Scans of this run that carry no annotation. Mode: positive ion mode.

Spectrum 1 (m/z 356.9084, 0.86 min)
(325.067, 42)
(288.922, 485)
(220.935, 1000)
(106.951, 94)
(90.977, 969)

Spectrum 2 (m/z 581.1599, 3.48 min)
(581.160, 420)
(563.153, 117)
(503.184, 127)
(464.133, 216)
(394.092, 77)
(291.084, 106)
(289.067, 82)
(245.078, 1000)
(207.062, 168)
(167.118, 76)

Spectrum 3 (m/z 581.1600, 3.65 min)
(581.159, 506)
(563.151, 81)
(503.180, 136)
(464.135, 197)
(396.106, 72)
(291.084, 104)
(245.078, 1000)
(215.121, 75)
(207.063, 126)
(142.068, 81)

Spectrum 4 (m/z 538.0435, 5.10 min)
(350.977, 1000)
(322.982, 265)
(304.989, 312)

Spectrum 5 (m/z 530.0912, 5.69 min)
(512.081, 35)
(343.024, 1000)
(325.014, 126)
(315.029, 117)
(208.043, 48)
(159.092, 22)

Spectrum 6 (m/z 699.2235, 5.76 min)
(699.223, 639)
(681.212, 75)
(494.145, 1000)
(476.133, 62)
(424.103, 129)
(379.081, 63)
(323.055, 281)
(291.083, 184)
(204.069, 107)
(172.097, 62)

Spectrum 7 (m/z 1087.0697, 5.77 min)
(545.036, 117)
(543.038, 125)
(357.969, 719)
(356.975, 150)
(355.971, 1000)
(310.990, 37)
(295.987, 301)
(294.991, 40)
(293.988, 490)
(266.013, 68)

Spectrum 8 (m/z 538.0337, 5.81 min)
(538.034, 581)
(494.044, 416)
(466.997, 765)
(352.983, 648)
(351.975, 491)
(350.967, 634)
(322.972, 712)
(305.987, 687)
(297.940, 1000)
(142.069, 649)

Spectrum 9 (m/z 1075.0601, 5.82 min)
(538.034, 1000)
(494.045, 249)
(466.997, 337)
(352.983, 261)
(351.974, 200)
(350.967, 256)
(322.972, 303)
(305.988, 230)
(297.940, 429)
(142.069, 378)

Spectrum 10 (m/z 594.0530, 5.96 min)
(514.096, 99)
(406.986, 835)
(343.024, 62)
(327.029, 510)
(326.021, 1000)
(293.041, 172)
(262.077, 448)
(261.069, 227)
(201.102, 103)
(173.071, 221)

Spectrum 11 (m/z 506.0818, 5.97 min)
(506.082, 680)
(460.094, 45)
(435.045, 78)
(337.026, 285)
(319.015, 1000)
(303.038, 45)
(291.038, 105)
(283.999, 179)
(265.989, 236)

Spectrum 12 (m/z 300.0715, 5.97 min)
(300.072, 1000)
(276.897, 92)
(253.881, 146)
(197.891, 97)
(193.031, 451)
(192.027, 193)
(191.036, 536)
(190.032, 205)
(146.043, 94)
(137.023, 159)

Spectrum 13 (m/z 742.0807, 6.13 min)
(501.022, 770)
(413.991, 451)
(367.986, 295)
(365.007, 1000)
(337.012, 252)
(326.958, 258)
(295.986, 711)
(249.980, 265)
(224.056, 896)
(137.023, 475)

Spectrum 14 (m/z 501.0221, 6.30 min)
(395.980, 392)
(365.007, 890)
(334.996, 423)
(326.958, 779)
(277.975, 1000)
(265.975, 475)
(233.985, 610)
(224.056, 420)
(208.953, 352)
(137.023, 481)

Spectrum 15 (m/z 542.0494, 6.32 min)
(501.021, 318)
(395.980, 364)
(365.007, 1000)
(334.996, 411)
(326.958, 612)
(277.975, 787)
(265.975, 353)
(233.985, 390)
(224.055, 368)
(137.023, 276)

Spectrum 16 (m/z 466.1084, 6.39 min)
(295.057, 1000)
(293.042, 168)
(222.005, 141)
(190.032, 99)
(180.048, 116)
(178.032, 48)
(172.061, 155)
(158.010, 59)
(137.006, 43)
(112.022, 55)

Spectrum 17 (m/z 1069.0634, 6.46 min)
(535.036, 1000)
(348.976, 287)
(347.969, 95)
(302.989, 410)
(301.980, 245)
(293.958, 147)
(259.970, 33)
(188.074, 743)
(144.084, 73)
(142.069, 58)

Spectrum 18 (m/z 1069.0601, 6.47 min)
(535.035, 1000)
(348.976, 343)
(347.967, 130)
(313.982, 33)
(302.989, 463)
(301.980, 225)
(293.957, 147)
(188.074, 799)
(144.084, 92)
(142.069, 83)

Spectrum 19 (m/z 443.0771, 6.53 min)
(443.077, 246)
(323.056, 1000)
(279.066, 176)

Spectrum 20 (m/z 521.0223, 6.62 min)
(521.020, 616)
(475.014, 81)
(348.977, 311)
(347.968, 380)
(302.989, 784)
(301.981, 843)
(293.959, 106)
(183.953, 84)
(174.059, 1000)
(128.054, 113)

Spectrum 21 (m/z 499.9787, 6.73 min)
(499.979, 104)
(455.992, 78)
(412.000, 1000)
(368.957, 78)
(351.997, 260)
(350.989, 80)
(274.994, 85)
(179.040, 496)
(178.032, 435)
(146.060, 532)

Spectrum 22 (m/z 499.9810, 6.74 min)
(499.979, 82)
(412.000, 1000)
(379.020, 107)
(368.957, 74)
(351.997, 238)
(274.993, 83)
(190.032, 60)
(179.040, 461)
(178.032, 360)
(146.060, 489)

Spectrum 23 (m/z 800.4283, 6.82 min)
(800.426, 92)
(649.309, 354)
(477.236, 104)
(433.207, 855)
(389.183, 94)
(261.134, 272)
(217.108, 704)
(173.081, 347)
(155.071, 1000)
(111.044, 173)

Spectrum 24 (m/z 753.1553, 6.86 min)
(753.150, 89)
(648.115, 835)
(365.099, 464)
(363.083, 198)
(212.074, 320)
(207.059, 147)
(205.043, 162)
(190.032, 1000)
(186.059, 104)
(161.071, 101)

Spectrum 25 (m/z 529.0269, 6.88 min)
(529.022, 218)
(356.979, 60)
(355.971, 1000)
(327.976, 71)
(311.999, 63)
(293.989, 894)
(276.008, 69)
(268.981, 67)
(266.011, 174)
(248.001, 66)

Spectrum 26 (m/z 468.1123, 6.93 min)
(450.098, 284)
(347.053, 276)
(295.057, 1000)
(271.057, 169)
(210.059, 93)
(203.027, 82)
(190.032, 510)
(180.048, 82)
(178.033, 84)
(138.037, 183)

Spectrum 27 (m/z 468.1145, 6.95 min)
(450.098, 271)
(351.084, 70)
(347.053, 427)
(295.057, 1000)
(271.057, 165)
(203.028, 110)
(190.032, 469)
(142.032, 71)
(138.037, 149)
(99.026, 133)

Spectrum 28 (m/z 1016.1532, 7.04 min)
(535.036, 352)
(482.124, 163)
(348.976, 102)
(347.972, 41)
(302.989, 144)
(301.981, 88)
(295.057, 1000)
(293.958, 48)
(190.032, 133)
(188.074, 240)

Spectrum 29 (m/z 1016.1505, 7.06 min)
(535.036, 375)
(482.124, 169)
(348.977, 88)
(347.981, 76)
(312.287, 65)
(302.989, 164)
(301.987, 95)
(295.057, 1000)
(190.033, 140)
(188.074, 268)

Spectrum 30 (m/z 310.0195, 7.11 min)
(310.020, 1000)
(264.014, 391)
(263.011, 33)
(230.046, 32)
(222.987, 506)
(221.984, 165)
(206.026, 99)
(205.022, 35)
(204.031, 114)
(203.027, 35)

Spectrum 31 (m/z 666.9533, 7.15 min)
(622.962, 73)
(578.969, 69)
(361.944, 65)
(360.940, 490)
(307.021, 1000)
(263.026, 234)
(262.022, 411)
(261.016, 385)
(219.989, 286)
(203.028, 89)

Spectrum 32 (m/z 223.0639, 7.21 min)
(223.064, 1000)
(210.991, 31)
(209.012, 161)
(207.032, 82)
(197.066, 44)
(171.014, 55)
(158.972, 64)
(140.962, 130)
(112.967, 68)
(96.972, 36)

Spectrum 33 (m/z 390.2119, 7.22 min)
(390.213, 106)
(348.977, 658)
(312.308, 39)
(312.278, 39)
(302.989, 1000)
(235.947, 42)
(201.962, 128)
(191.974, 28)
(183.951, 352)
(167.975, 62)

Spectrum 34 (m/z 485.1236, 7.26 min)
(485.123, 62)
(298.056, 1000)
(297.053, 635)
(296.060, 596)
(295.057, 328)
(193.031, 103)
(192.027, 124)
(191.036, 237)
(190.032, 277)
(142.032, 82)

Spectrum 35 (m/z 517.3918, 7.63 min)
(517.393, 931)
(257.033, 197)
(255.054, 158)
(247.013, 116)
(239.059, 133)
(229.002, 1000)
(214.986, 485)
(213.006, 250)
(197.011, 109)
(155.070, 127)

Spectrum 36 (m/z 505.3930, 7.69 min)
(505.393, 340)
(487.383, 47)
(461.331, 52)
(269.107, 26)
(253.111, 27)
(251.095, 449)
(209.048, 1000)

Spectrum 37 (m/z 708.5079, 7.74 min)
(663.454, 587)
(607.392, 663)
(551.329, 467)
(495.266, 1000)
(439.204, 509)
(383.140, 234)
(366.243, 76)
(365.242, 89)
(312.312, 69)
(257.227, 71)

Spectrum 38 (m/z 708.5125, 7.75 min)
(663.453, 669)
(607.393, 686)
(551.328, 583)
(495.265, 1000)
(439.204, 649)
(383.140, 356)
(327.078, 106)
(260.246, 85)
(259.242, 90)
(257.227, 98)

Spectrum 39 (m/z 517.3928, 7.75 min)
(517.393, 751)
(257.033, 188)
(255.054, 152)
(247.012, 106)
(239.059, 111)
(230.981, 116)
(229.002, 1000)
(214.986, 421)
(213.007, 211)
(197.011, 117)

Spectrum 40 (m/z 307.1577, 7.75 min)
(307.158, 376)
(261.015, 600)
(257.033, 224)
(255.053, 142)
(239.058, 144)
(229.002, 744)
(219.989, 1000)
(214.986, 363)
(213.007, 222)
(203.027, 401)

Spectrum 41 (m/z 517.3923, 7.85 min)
(517.393, 820)
(257.033, 215)
(255.054, 168)
(247.012, 97)
(239.059, 132)
(230.981, 109)
(229.002, 1000)
(214.986, 458)
(213.007, 235)
(197.012, 110)

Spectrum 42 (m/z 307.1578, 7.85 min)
(307.158, 511)
(261.015, 512)
(257.033, 346)
(255.053, 217)
(239.059, 216)
(229.002, 1000)
(219.989, 823)
(214.986, 461)
(213.007, 217)
(203.027, 306)

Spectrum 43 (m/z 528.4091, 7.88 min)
(505.393, 263)
(487.383, 44)
(461.330, 43)
(253.112, 21)
(251.095, 344)
(225.043, 26)
(209.048, 1000)
(91.057, 23)

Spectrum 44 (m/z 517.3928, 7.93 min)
(517.393, 882)
(257.033, 237)
(255.054, 153)
(239.059, 107)
(230.981, 131)
(229.002, 1000)
(214.986, 447)
(213.007, 239)
(198.991, 106)
(197.012, 123)

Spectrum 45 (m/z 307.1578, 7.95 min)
(307.158, 435)
(261.015, 308)
(257.033, 305)
(255.054, 224)
(239.059, 186)
(229.002, 1000)
(219.989, 466)
(214.986, 442)
(213.007, 194)
(203.027, 193)

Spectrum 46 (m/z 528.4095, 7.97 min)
(505.393, 340)
(487.381, 51)
(461.330, 52)
(253.111, 27)
(251.095, 443)
(225.044, 22)
(209.048, 1000)

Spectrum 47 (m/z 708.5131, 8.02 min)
(663.454, 572)
(607.392, 649)
(551.328, 497)
(495.266, 1000)
(439.204, 466)
(383.141, 236)
(327.078, 102)
(259.242, 22)

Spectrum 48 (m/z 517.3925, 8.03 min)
(517.392, 748)
(257.033, 220)
(255.054, 151)
(247.012, 102)
(239.058, 116)
(230.981, 104)
(229.002, 1000)
(214.986, 453)
(213.007, 209)
(197.012, 116)

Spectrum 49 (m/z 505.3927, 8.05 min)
(505.393, 371)
(487.382, 61)
(461.330, 51)
(253.111, 27)
(251.095, 438)
(227.023, 21)
(225.043, 25)
(209.048, 1000)

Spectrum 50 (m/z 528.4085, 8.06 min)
(505.393, 330)
(487.382, 49)
(461.330, 58)
(269.105, 20)
(253.111, 28)
(251.095, 478)
(209.048, 1000)

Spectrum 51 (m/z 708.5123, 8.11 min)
(663.454, 595)
(607.392, 629)
(551.329, 541)
(495.266, 1000)
(439.204, 497)
(383.141, 264)
(327.078, 113)
(259.243, 31)

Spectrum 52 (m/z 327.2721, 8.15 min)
(327.273, 698)
(312.361, 37)
(309.263, 34)
(131.053, 43)
(118.033, 88)
(97.101, 52)
(95.086, 47)
(95.016, 1000)
(81.070, 48)
(77.006, 470)

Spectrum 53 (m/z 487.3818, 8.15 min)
(466.424, 47)
(333.373, 53)
(312.341, 127)
(312.307, 97)
(251.095, 318)
(209.048, 1000)
(89.060, 90)
(78.086, 85)
(78.082, 64)
(77.989, 47)

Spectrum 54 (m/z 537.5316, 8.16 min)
(537.528, 74)
(519.390, 45)
(310.310, 219)
(309.328, 95)
(299.306, 245)
(282.279, 1000)
(281.296, 322)
(271.276, 83)
(254.248, 258)
(253.265, 81)

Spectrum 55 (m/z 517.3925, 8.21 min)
(517.393, 863)
(257.033, 232)
(255.054, 160)
(247.013, 110)
(239.059, 131)
(230.981, 114)
(229.002, 1000)
(214.986, 464)
(213.007, 226)
(197.012, 116)

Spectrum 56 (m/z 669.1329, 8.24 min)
(669.135, 197)
(482.067, 617)
(464.056, 112)
(379.057, 102)
(367.058, 80)
(277.047, 100)
(259.054, 493)
(224.020, 668)
(190.032, 1000)
(178.032, 325)

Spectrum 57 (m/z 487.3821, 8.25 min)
(461.326, 59)
(385.827, 53)
(264.728, 52)
(253.112, 50)
(251.095, 395)
(209.048, 1000)
(192.028, 69)
(191.036, 102)
(190.033, 78)
(89.060, 84)

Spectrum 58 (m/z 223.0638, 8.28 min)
(223.064, 1000)
(209.011, 311)
(121.580, 122)

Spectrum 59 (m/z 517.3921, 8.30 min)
(517.393, 758)
(257.033, 165)
(255.054, 134)
(239.059, 121)
(230.981, 143)
(229.002, 1000)
(214.986, 471)
(213.007, 249)
(198.991, 101)
(197.012, 108)

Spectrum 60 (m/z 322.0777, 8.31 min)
(299.062, 1000)
(295.058, 45)
(283.031, 102)
(281.051, 161)
(266.999, 24)
(163.075, 33)

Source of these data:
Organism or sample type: Escherichia coli
Instrument: Q Exactive
Study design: Benchmarking of a chelomics approach (post-column metal infusion to detect metal-binding compounds) against native metabolomics. Tested on E. coli Nissle culture extracts with domoic acid and on purified siderophore and domoic acid standards.
Preparation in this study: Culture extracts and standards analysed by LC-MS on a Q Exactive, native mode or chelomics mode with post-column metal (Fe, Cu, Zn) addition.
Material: culture extract
Method: chelomics
Strain: Nissle
Treatment: domoic acid
Project: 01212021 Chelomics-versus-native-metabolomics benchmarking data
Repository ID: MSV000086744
